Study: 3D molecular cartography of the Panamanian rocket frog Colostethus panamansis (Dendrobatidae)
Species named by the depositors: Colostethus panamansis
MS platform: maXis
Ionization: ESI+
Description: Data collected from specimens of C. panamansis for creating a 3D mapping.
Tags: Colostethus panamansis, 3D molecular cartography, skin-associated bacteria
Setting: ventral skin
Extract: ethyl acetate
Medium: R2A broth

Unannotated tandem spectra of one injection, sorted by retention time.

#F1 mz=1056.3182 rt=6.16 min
m/z  интенсивность
145.063  19
163.074  14
164.074  13
261.063  100
325.141  88
326.145  17
347.130  18
423.126  94
424.136  12
487.208  57
585.198  13
649.284  15
747.279  19
845.244  22

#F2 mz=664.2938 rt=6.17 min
m/z  интенсивность
102.065  14
132.080  14
148.071  15
167.097  16
213.105  26
231.119  38
241.104  62
242.103  14
243.119  27
259.116  100
352.146  19
370.165  33
388.170  20
517.217  15

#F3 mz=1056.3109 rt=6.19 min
m/z  интенсивность
145.063  13
261.062  64
325.145  100
326.152  14
327.143  8
387.101  10
423.131  23
424.132  8
487.210  31
521.111  7
585.203  7
649.269  12
747.251  25
846.271  7

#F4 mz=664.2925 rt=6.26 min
m/z  интенсивность
102.064  18
130.061  8
148.074  15
195.094  22
213.107  21
231.118  37
232.122  8
241.104  68
243.124  13
259.117  100
342.163  8
352.148  13
370.157  23
388.170  32

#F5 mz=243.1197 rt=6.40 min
m/z  интенсивность
127.096  6
130.096  8
134.057  7
135.095  5
141.079  11
142.080  11
153.078  5
161.025  6
170.926  6
176.940  7
179.095  5
197.110  100
198.114  10
225.112  21

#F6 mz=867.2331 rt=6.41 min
m/z  интенсивность
163.074  7
326.147  5
347.086  5
347.128  100
348.127  11
349.128  6
445.113  15
446.125  4

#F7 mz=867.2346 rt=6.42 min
m/z  интенсивность
145.063  5
163.071  5
261.060  7
347.127  100
348.129  22
445.113  25
446.115  7

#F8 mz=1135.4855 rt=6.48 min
m/z  интенсивность
127.047  9
145.063  62
146.060  7
163.073  48
164.077  9
243.115  7
289.122  15
325.143  100
326.146  13
347.131  8
412.743  7
487.206  10
632.057  7
839.653  7

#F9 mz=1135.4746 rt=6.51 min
m/z  интенсивность
97.040  7
127.052  10
145.064  29
155.095  12
163.074  44
201.101  8
205.091  4
243.124  4
289.123  6
325.140  100
326.142  14
327.151  6
487.213  18
649.287  5

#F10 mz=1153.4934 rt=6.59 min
m/z  интенсивность
126.062  5
127.053  8
145.062  30
155.097  15
163.074  42
195.096  5
289.121  10
309.186  5
325.142  100
326.149  24
487.207  15
488.218  12
554.541  5
650.306  5

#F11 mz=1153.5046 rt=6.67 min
m/z  интенсивность
127.049  12
145.064  28
155.095  12
163.074  61
231.119  7
289.092  8
289.118  12
290.119  9
325.144  100
326.139  9
327.144  9
487.197  7
487.223  12
736.124  10

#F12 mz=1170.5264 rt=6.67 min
m/z  интенсивность
127.050  5
145.065  13
152.076  6
155.092  6
163.076  48
253.086  5
325.143  100
326.140  9
327.129  6
369.061  5
487.204  27
488.207  9
649.271  6
653.127  6
